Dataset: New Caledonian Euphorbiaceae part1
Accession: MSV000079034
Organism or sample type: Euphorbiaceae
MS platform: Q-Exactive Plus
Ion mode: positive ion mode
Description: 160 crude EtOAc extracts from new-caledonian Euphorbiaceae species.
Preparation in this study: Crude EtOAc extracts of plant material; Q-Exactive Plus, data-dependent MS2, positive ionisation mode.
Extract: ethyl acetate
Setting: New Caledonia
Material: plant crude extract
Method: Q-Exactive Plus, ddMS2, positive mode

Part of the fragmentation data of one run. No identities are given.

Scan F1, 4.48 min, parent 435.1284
435.1281   31
421.1071   2
420.1036   22
419.0960   24
406.0840   12
405.0810   100
402.0950   6
391.1024   2
390.0550   2
388.0740   3
387.0704   23
377.0871   8
374.1000   3
359.0765   4
64.0812   4

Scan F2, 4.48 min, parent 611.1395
565.1347   18
549.1425   20
547.1243   12
537.1392   28
531.1317   12
520.1319   7
519.1285   52
507.1288   12
501.1171   20
493.1130   8
492.1360   11
491.1335   100
475.1463   16
473.1228   43
463.1395   18
457.1284   17
451.1172   9
445.1279   29
441.0810   23
439.1158   9
433.1261   7
429.1342   11
427.1180   9
423.0694   7
417.1334   21
399.1225   8
367.0808   6
361.0698   8

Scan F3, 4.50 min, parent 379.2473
283.2055   17
199.1482   16
187.1478   18
175.1112   20
161.1324   31
161.0957   20
159.1167   28
153.0905   24
151.0754   23
149.1325   17
149.0960   33
147.1165   63
145.1011   25
139.0752   24
137.0959   16
135.1165   41
135.0803   100
133.1011   36
123.1168   21
121.1012   53
119.0856   43
111.0805   19
109.1014   42
107.0857   61
105.0700   32
95.0858   60
93.0702   43
81.0703   48

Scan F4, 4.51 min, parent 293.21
275.1999   28
177.1274   43
163.1116   66
161.0958   41
151.1114   100
149.0958   31
145.1010   27
135.1167   27
133.1009   32
121.1012   36
119.0855   31
109.1012   33
107.0857   48
107.0493   69
105.0703   32
99.0806   42
95.0858   59
95.0494   63
93.0702   67
91.0547   30
83.0859   40
81.0703   74
79.0546   42
71.0861   76
69.0704   55
67.0548   47
57.0705   27
55.0548   41

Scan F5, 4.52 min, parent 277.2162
277.2163   37
175.1477   11
165.1274   11
163.1478   11
161.1322   17
151.1116   13
149.1322   28
147.1166   24
135.1167   40
133.1012   30
123.1168   11
121.1013   51
119.0857   25
111.0806   26
109.1014   22
107.0857   64
105.0702   23
95.0858   49
95.0494   15
93.0702   100
91.0545   21
83.0860   24
81.0703   53
79.0547   52
69.0704   31
67.0548   44
55.0549   27
55.0185   15

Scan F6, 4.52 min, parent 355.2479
277.2157   21
177.1273   25
161.1326   21
149.1323   23
147.1163   25
139.1114   34
137.0959   84
135.1165   34
133.1012   22
123.1168   20
123.0800   25
121.1012   80
121.0286   35
119.0855   64
109.1013   77
107.0856   45
97.1015   21
97.0650   22
95.0858   100
93.0702   75
91.0546   26
83.0859   23
81.0702   89
79.0546   32
69.0703   78
67.0548   69
55.0548   39
55.0184   25

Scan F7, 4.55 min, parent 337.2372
337.2365   39
277.2162   84
165.1271   55
151.1116   33
149.1320   30
147.1166   48
140.1186   30
139.1117   48
137.0960   39
135.1168   34
133.1008   56
123.1170   29
121.1012   75
119.0858   49
111.0806   98
109.1014   58
107.0859   55
105.0704   29
95.0859   70
93.0702   91
91.0546   28
85.0653   28
83.0858   42
81.0703   100
79.0546   33
69.0704   68
67.0548   74
55.0185   29

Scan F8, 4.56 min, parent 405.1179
405.1178   100
391.0981   3
390.0942   38
389.0865   12
376.0760   4
375.0708   43
373.0876   4
372.0836   28
371.0751   4
361.0906   8
360.0833   3
359.0755   15
357.0600   3
347.0763   7
345.0935   6
344.0887   53
343.0816   3
341.0656   4
329.0655   7
316.0938   8
301.0697   4
209.0450   3
206.0567   2
197.0444   6
183.0652   5
183.0285   2
167.0701   2
64.0795   3

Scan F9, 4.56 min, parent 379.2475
379.2516   25
283.2044   23
199.1488   23
185.1329   24
175.1120   27
171.1169   21
161.1327   34
159.1170   29
151.0753   29
149.1326   24
149.0958   28
147.1166   56
145.1012   40
139.0755   25
137.0962   21
135.1169   53
135.0805   100
133.1012   34
131.0853   25
123.1172   34
121.1014   70
119.0857   44
109.1014   53
107.0859   66
105.0702   38
95.0859   58
93.0703   42
81.0703   53

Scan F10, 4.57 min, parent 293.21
223.1331   10
177.1269   11
163.1116   23
151.1117   100
149.0961   14
145.1011   11
137.0961   9
133.1010   9
123.0807   7
121.1015   9
119.0857   12
111.0806   8
109.1016   10
107.0858   13
105.0701   7
99.0809   8
95.0859   23
95.0495   62
93.0703   15
91.0547   8
83.0859   11
81.0703   22
81.0339   7
79.0547   9
71.0861   16
67.0549   15
55.0549   13
55.0185   8

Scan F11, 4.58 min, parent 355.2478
277.2155   23
177.1272   100
149.1324   27
147.1167   22
140.1183   26
139.1115   11
137.0960   33
135.1167   37
133.1012   26
131.0854   11
121.1015   65
119.0859   38
111.0807   12
109.1015   40
107.0857   46
105.0703   21
97.1018   29
95.0861   82
93.0703   76
91.0547   25
83.0859   31
83.0496   19
81.0703   79
79.0549   37
71.0859   18
69.0706   53
67.0549   59
55.0549   28

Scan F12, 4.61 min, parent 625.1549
566.1324   17
565.1320   100
563.1489   16
561.1353   7
551.1204   23
547.1232   62
533.1492   34
529.1129   7
519.1313   32
507.1274   7
505.1532   66
503.1313   25
501.1159   17
491.1328   48
485.1203   22
477.1151   10
473.1237   43
461.1206   17
455.0984   21
453.1191   32
445.1255   22
441.0824   36
427.1146   17
395.0732   8
379.1185   7
183.0650   9
169.0495   7
69.0341   30

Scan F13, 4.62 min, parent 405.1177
405.1180   100
391.0989   2
390.0942   38
389.0861   12
376.0738   4
375.0709   48
373.0887   3
372.0836   27
371.0767   5
361.0924   7
360.0822   2
359.0758   16
357.0610   3
347.0763   7
345.0936   5
344.0890   46
343.0815   3
341.0656   2
329.0658   6
316.0943   6
301.0699   4
212.1187   2
209.0448   2
197.0446   6
195.0654   2
183.0651   4
183.0287   2
167.0706   2

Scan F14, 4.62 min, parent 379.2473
283.2052   24
187.1481   20
175.1113   13
161.1323   31
161.0962   12
159.1167   24
153.0907   20
151.0754   13
149.1324   15
149.0959   21
147.1167   67
145.1010   21
139.0753   15
137.0959   13
135.1166   25
135.0804   100
133.1011   37
125.0961   12
123.1168   18
121.1012   43
119.0856   29
111.0806   13
109.1013   22
107.0858   42
105.0702   21
95.0858   27
93.0702   22
81.0704   17

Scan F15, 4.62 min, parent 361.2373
361.2337   37
255.2099   30
219.1735   25
193.1221   22
179.1070   31
173.1321   23
163.1479   27
159.1169   27
151.0750   41
149.1320   31
147.1170   31
145.1012   26
139.1117   33
137.0960   51
135.1168   53
133.1012   35
125.0596   47
123.1169   63
123.0805   36
121.1011   43
119.0856   33
111.0806   32
109.1014   100
107.0858   79
95.0858   85
93.0701   26
81.0703   61
67.0548   25

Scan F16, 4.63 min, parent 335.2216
335.2205   25
317.2119   9
299.2003   24
281.1895   10
275.2006   11
257.1898   41
249.1488   9
239.1791   10
175.1118   7
163.1114   9
161.1322   11
159.1166   7
153.0909   12
149.0961   25
147.1169   6
137.0962   8
135.1168   14
135.0804   100
133.1013   12
125.0959   7
121.1012   34
119.0857   13
111.0807   10
107.0857   19
105.0703   7
95.0859   13
93.0701   8
81.0702   10

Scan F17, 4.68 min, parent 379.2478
283.2054   28
199.1481   17
187.1481   25
185.1323   19
175.1116   18
161.1325   31
161.0961   15
159.1168   35
153.0909   18
151.0754   23
149.0960   28
147.1168   78
145.1012   21
139.0753   19
137.0959   16
135.1167   26
135.0804   100
133.1012   38
123.1170   22
121.1013   47
119.0857   38
111.0807   16
109.1015   26
107.0858   50
105.0702   23
95.0859   38
93.0704   27
81.0703   25

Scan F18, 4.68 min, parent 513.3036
513.3018   100
454.2857   10
453.2824   66
452.2702   3
397.2574   11
352.1837   2
171.1163   1
147.1171   1
107.0858   1
95.0860   2
69.0706   1

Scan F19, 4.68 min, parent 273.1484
273.1483   100
255.2104   4
255.1380   13
238.1309   2
237.1273   20
213.0911   3
211.1116   19
203.0697   2
193.1011   9
185.1325   2
183.1171   3
175.1479   2
173.0598   2
163.1481   3
149.1326   2
147.1163   2
145.1012   3
135.1168   3
133.1010   2
123.0806   4
121.1015   3
119.0856   2
109.1015   4
107.0857   4
95.0860   4
93.0701   2
83.0495   2
81.0703   2

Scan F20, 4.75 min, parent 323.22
306.2132   10
305.2106   100
287.2002   5
277.2158   41
221.1532   25
207.1381   4
179.1066   5
147.1164   5
139.1117   5
137.0959   6
136.0832   6
135.1167   5
135.0804   8
133.1010   7
123.1168   4
121.1012   11
119.0856   5
109.1012   10
107.0855   9
105.0700   4
97.0649   8
95.0857   15
93.0699   11
83.0858   4
81.0702   17
69.0703   11
67.0548   10
55.0548   5

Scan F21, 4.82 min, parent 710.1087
710.1080   100
696.0858   4
695.0824   42
694.0768   58
681.0632   4
680.0618   25
679.0598   3
667.0880   6
666.0826   16
665.0617   2
664.0643   7
663.0569   13
662.0543   4
652.0662   3
650.0546   2
635.0633   2
634.0554   6
620.0406   3
606.0625   2
589.0631   3
419.0422   5
401.0316   25
400.0347   2
399.0363   2
385.0022   4
265.0868   2
253.0859   4
107.0496   2

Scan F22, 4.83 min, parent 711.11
711.1111   100
696.0836   27
695.0812   96
694.0765   80
681.0635   19
680.0616   33
679.0569   5
678.0814   7
668.0912   5
667.0866   22
666.0830   24
665.0672   9
664.0648   20
663.0569   19
662.0532   9
653.0670   4
652.0638   5
651.0569   4
635.0593   8
634.0539   11
621.0463   4
620.0467   5
604.0457   4
589.0581   5
419.0417   15
402.0360   9
401.0317   75
384.9987   8

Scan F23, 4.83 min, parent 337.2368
337.2350   24
201.1639   6
165.1272   12
149.1327   7
147.1174   7
145.1012   7
137.1324   11
135.1169   17
133.1012   9
125.0596   14
123.1167   16
123.0805   6
121.1014   19
111.0807   10
109.1014   13
107.0859   17
105.0702   7
97.0651   100
95.0859   15
93.0703   22
87.0444   14
83.0496   24
81.0703   20
79.0547   10
71.0496   7
69.0704   53
67.0548   9
57.0341   9

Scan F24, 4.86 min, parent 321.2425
321.2404   19
201.1633   19
187.1481   21
173.1324   23
161.1322   20
159.1166   32
151.1484   25
149.1324   33
147.1164   34
145.1012   31
135.1168   42
133.1008   33
131.0856   20
123.1168   40
121.1012   59
119.0854   39
109.1013   62
107.0857   64
105.0703   27
97.0651   35
95.0858   100
93.0703   43
85.0651   34
83.0860   34
81.0704   66
69.0704   70
67.0548   28
57.0705   20

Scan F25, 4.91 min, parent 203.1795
203.1791   100
175.1481   14
161.1325   32
161.0951   3
160.1222   3
159.1167   7
148.1199   3
147.1166   75
145.1008   7
135.1166   7
133.1011   43
123.1167   9
121.1013   28
119.0855   40
109.1013   53
107.0857   35
105.0701   35
95.0858   65
93.0703   15
91.0545   8
84.9600   12
83.0857   7
81.0703   24
79.0545   5
69.0704   12
67.0547   9
64.0617   22
55.0548   3

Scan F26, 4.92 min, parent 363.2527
173.1324   22
163.1480   25
161.1321   28
159.1167   41
157.1013   34
149.1328   24
149.0964   27
147.1167   52
145.1009   46
140.1178   23
135.1168   42
133.1011   40
131.0856   25
123.1167   51
121.1011   59
119.0854   63
109.1013   38
109.0649   26
107.0856   88
105.0700   50
97.0649   29
95.0859   72
93.0701   75
85.0653   27
83.0860   22
81.0703   100
69.0705   47
57.0705   26

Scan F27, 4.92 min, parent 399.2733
279.2318   9
261.2207   15
243.2103   8
173.1326   10
161.1324   18
159.1166   12
149.1324   13
147.1166   18
145.1010   17
135.1166   29
133.1009   17
131.0854   11
123.1168   20
121.1012   34
119.0854   15
109.1012   52
107.0857   29
105.0700   12
97.1015   9
95.0858   100
93.0702   34
91.0546   12
83.0858   17
81.0703   97
79.0546   18
69.0704   22
67.0548   60
55.0548   15

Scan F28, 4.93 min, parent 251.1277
251.1273   26
233.1169   33
223.1321   5
217.1333   11
215.1066   15
207.1377   7
205.1221   26
191.0701   10
189.0907   4
178.0602   5
177.0892   4
177.0545   55
175.0750   6
168.0368   4
167.0337   100
165.0544   6
164.0466   4
163.0751   34
163.0388   8
161.0596   5
149.0596   43
147.0803   4
133.0647   5
123.0441   31
95.0858   7
81.0703   7
69.0704   25
67.0548   7

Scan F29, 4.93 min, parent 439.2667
439.2660   100
380.2486   10
379.2450   89
362.2386   3
361.2345   31
319.2096   6
201.1632   3
189.1641   3
187.1471   7
175.1482   3
173.1321   3
161.1323   6
159.1164   7
149.1323   3
147.1166   8
145.1007   7
135.1169   4
133.1012   8
123.1170   4
121.1013   7
119.0855   7
109.1012   4
107.0857   8
95.0858   11
93.0702   3
81.0703   8
69.0704   3
55.0549   3

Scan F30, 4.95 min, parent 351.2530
259.2054   78
241.1944   28
185.1327   12
175.1484   19
173.1325   23
171.1174   18
163.1484   17
161.1324   74
159.1167   35
149.1324   51
147.1166   100
145.1012   23
135.1167   37
133.1011   55
131.0855   19
121.1012   37
119.0857   43
109.1014   19
107.0856   31
105.0700   34
95.0858   46
93.0702   38
91.0546   22
81.0703   47
79.0547   22
69.0704   15
67.0548   28
55.0549   7

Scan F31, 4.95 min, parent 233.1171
233.1170   43
215.1063   22
205.1221   18
191.0699   12
187.1119   5
178.0608   7
177.0899   6
177.0545   59
175.0752   7
173.0592   6
167.0338   47
164.0784   6
163.0752   79
163.0391   7
161.0596   7
150.0628   5
149.0596   100
149.0231   14
135.0799   6
123.0441   46
121.0647   6
121.0284   13
95.0858   11
81.0703   13
71.0497   6
69.0704   31
69.0339   6
67.0548   5

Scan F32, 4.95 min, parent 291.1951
291.1948   66
245.1887   22
193.1221   35
177.0910   17
175.1120   22
161.0962   14
151.1118   25
145.1012   17
135.0800   23
133.1015   19
131.0856   22
121.1012   15
119.0858   16
109.0651   17
107.0856   23
107.0493   21
105.0698   21
99.0807   81
95.0859   40
95.0495   28
93.0701   25
91.0547   21
81.0704   22
79.0547   16
71.0860   100
69.0704   14
67.0548   19
57.0342   29

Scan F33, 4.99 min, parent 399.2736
279.2333   9
261.2209   15
173.1321   12
161.1326   15
159.1166   13
149.1324   12
147.1165   19
145.1009   12
135.1167   30
133.1007   16
131.0854   15
123.1168   17
121.1012   41
119.0854   19
111.0805   8
109.1012   53
107.0856   30
105.0699   10
97.1014   11
95.0858   98
93.0702   29
91.0546   12
83.0859   18
81.0702   100
79.0546   17
69.0705   20
67.0547   65
55.0550   12

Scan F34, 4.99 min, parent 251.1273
251.1271   25
233.1169   33
223.1323   6
217.1336   11
215.1064   14
207.1378   6
205.1221   24
191.0696   8
178.0605   5
177.0905   3
177.0543   49
175.0750   5
167.0336   100
165.0543   6
163.0750   28
163.0388   7
161.0593   5
149.0595   39
149.0232   3
133.0645   5
123.0441   29
109.1013   3
107.0855   3
99.0806   4
95.0857   8
81.0703   8
69.0704   27
67.0548   7

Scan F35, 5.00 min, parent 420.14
420.1369   10
405.1129   5
404.1089   11
403.1018   3
391.0920   4
390.0896   41
389.0864   100
375.1067   3
374.0993   2
373.0915   6
361.0906   4
358.1039   3
343.0806   3

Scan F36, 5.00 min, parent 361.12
361.1179   90
346.0941   4
345.0892   22
344.0844   41
331.0711   20
330.0687   63
329.0644   8
328.0862   4
327.0808   17
326.0740   14
317.0930   4
316.0887   12
315.0773   23
314.0738   63
313.0703   9
302.0737   7
300.0893   26
299.0867   100
298.0826   17
272.0946   2
271.0914   13
270.0851   9
269.0783   3

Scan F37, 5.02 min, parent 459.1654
454.0501   10
436.0400   6
433.0520   8
432.0456   3
415.0405   5
404.1036   7
403.1024   51
392.1054   12
391.1025   100
388.0789   25
376.0788   38
375.0698   22
373.0549   21
370.0687   25
360.0844   10
358.0685   17
343.0817   8
342.0728   9
330.0731   10
315.0858   9
247.0603   14
197.0444   9
121.1014   5
109.1014   7
107.0857   3
95.0859   6
81.0703   6
69.0705   50

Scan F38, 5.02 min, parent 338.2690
213.1634   35
177.1272   30
173.1324   33
165.1274   31
161.1324   51
159.1167   34
157.1008   30
147.1168   61
145.1009   42
135.1168   53
133.1011   72
123.1168   32
121.1013   100
119.0856   69
113.0962   35
111.0808   56
109.1014   71
107.0859   64
105.0701   56
97.0650   44
95.0859   91
93.0702   86
91.0546   30
83.0496   34
81.0703   95
69.0705   45
67.0546   49
62.0607   46

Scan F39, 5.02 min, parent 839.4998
839.4996   100
812.5109   8
811.5057   25
741.4281   1
728.4349   1
713.4457   3
712.4377   11
646.4010   2
645.3931   11
633.3780   5
632.3738   22
627.3821   6
602.3426   2
601.3329   12
585.3352   2
574.3444   3
573.3361   10
522.3257   2
519.2970   7
518.2946   45
516.3136   1
500.2860   1
472.2910   1
408.2579   1
395.2297   1
372.2260   1
309.1908   3
296.1572   1

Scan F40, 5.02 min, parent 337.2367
337.2368   24
322.0242   26
277.2159   36
165.1275   48
161.1325   51
159.1166   25
151.1117   25
149.1325   29
147.1168   67
139.1118   24
135.1169   47
133.1013   64
121.1013   100
119.0857   53
111.0806   65
109.1014   60
107.0858   59
105.0702   47
99.0807   31
97.0653   47
95.0859   69
93.0702   59
85.0652   36
83.0861   50
81.0704   72
79.0546   28
69.0704   47
67.0549   41

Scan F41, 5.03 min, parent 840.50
840.5027   100
813.5109   3
812.5093   24
811.5036   28
713.4413   8
712.4388   12
646.3962   9
645.3942   14
633.3775   16
632.3733   27
628.3855   4
627.3834   6
602.3361   8
601.3317   16
585.3421   4
574.3357   5
573.3381   15
519.2982   27
518.2953   64
504.3145   3
473.2859   3
472.2902   5
443.2636   2
408.2607   3
395.2274   5
372.2287   3
309.1898   4
296.1593   4

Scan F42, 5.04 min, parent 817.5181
435.2562   4
407.2650   11
383.2651   2
336.1911   6
308.1966   11
256.1651   11
156.1017   2
129.0657   2
128.1069   5
101.1155   3
100.1123   100
84.0809   2

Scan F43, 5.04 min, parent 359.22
344.0874   11
343.0808   29
330.0676   5
329.0651   39
326.0779   13
325.0700   6
315.0862   8
314.0770   7
313.0699   25
301.0707   3
299.0863   10
298.0833   100
270.0883   8
269.0807   3

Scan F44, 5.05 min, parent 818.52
436.2564   2
435.2575   3
408.2680   3
407.2660   10
336.1915   6
309.2000   2
308.1967   12
257.1686   2
256.1654   10
225.1236   2
156.1019   2
129.0659   3
128.1071   4
101.1156   7
100.1124   100
84.0810   2

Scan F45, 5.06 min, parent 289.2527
289.2512   15
271.2418   13
201.1637   9
189.1638   9
175.1477   12
163.1481   100
161.1325   14
159.1169   11
149.1325   48
147.1169   11
145.1012   10
137.1324   10
135.1167   20
133.1011   10
123.1171   30
121.1012   26
119.0857   15
109.1015   36
107.0858   30
106.0864   22
105.0702   10
95.0858   41
93.0703   14
88.0761   15
83.0859   8
81.0704   51
69.0705   15
67.0548   12

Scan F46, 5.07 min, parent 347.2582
269.2261   51
194.1653   48
187.1486   22
185.1321   26
175.1485   27
173.1325   36
171.1167   22
161.1329   33
159.1168   32
149.1325   21
147.1167   24
145.1009   28
135.1171   55
133.1010   27
131.0857   22
123.1171   28
121.1013   70
119.0858   29
109.1014   47
107.0858   69
105.0700   23
95.0858   76
93.0701   43
81.0704   100
72.0563   42
69.0704   49
64.0945   68
60.0562   30

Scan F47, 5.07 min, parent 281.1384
263.1275   36
245.1174   5
235.1329   11
221.1173   4
221.0802   6
213.0912   5
208.0722   5
207.0651   44
203.1067   3
198.0484   4
197.0444   100
195.0648   5
194.0570   3
193.0858   15
193.0492   7
191.0704   3
181.0493   4
179.0700   27
179.0339   26
165.0545   8
161.0596   5
153.0546   16
147.0440   4
95.0860   5
83.0860   3
81.0704   6
69.0704   16
67.0548   5

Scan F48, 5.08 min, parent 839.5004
839.4987   100
812.5057   5
811.5048   27
713.4406   2
712.4352   7
645.3926   11
633.3740   5
632.3699   19
627.3804   6
602.3348   2
601.3266   11
585.3407   1
573.3348   12
519.3005   6
518.2948   44
499.7097   1
472.2860   2
408.2600   2
395.2223   1
377.2154   1
372.2262   2
309.1903   1
305.6694   1
237.8907   1
194.8985   1
177.1410   1
63.9721   17
63.9685   3

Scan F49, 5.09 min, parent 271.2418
271.2416   100
215.1792   30
201.1635   29
189.1634   21
187.1480   16
177.1638   11
175.1478   38
173.1325   12
163.1479   33
161.1323   35
159.1165   12
149.1323   34
147.1167   26
145.1012   12
135.1166   20
133.1012   22
123.1168   20
121.1012   31
119.0855   22
109.1013   59
107.0857   29
105.0700   21
95.0858   47
93.0702   14
83.0859   10
81.0703   33
69.0704   16
67.0547   10

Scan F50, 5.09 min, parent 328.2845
313.0704   3
280.2629   2
95.0857   2
81.0703   3
74.0605   100
72.0448   2
60.0450   12
56.0502   4

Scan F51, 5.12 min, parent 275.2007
275.2004   100
257.1905   19
173.1322   18
159.1167   26
149.0960   15
147.1167   55
145.1011   31
135.0805   17
133.1012   56
131.0855   32
123.0806   16
121.1013   21
121.0649   21
119.0857   39
109.1013   15
109.0650   20
107.0858   34
105.0702   46
95.0859   35
93.0702   37
91.0546   21
83.0860   15
83.0496   25
81.0704   39
79.0548   18
69.0705   21
67.0548   24
55.0550   16
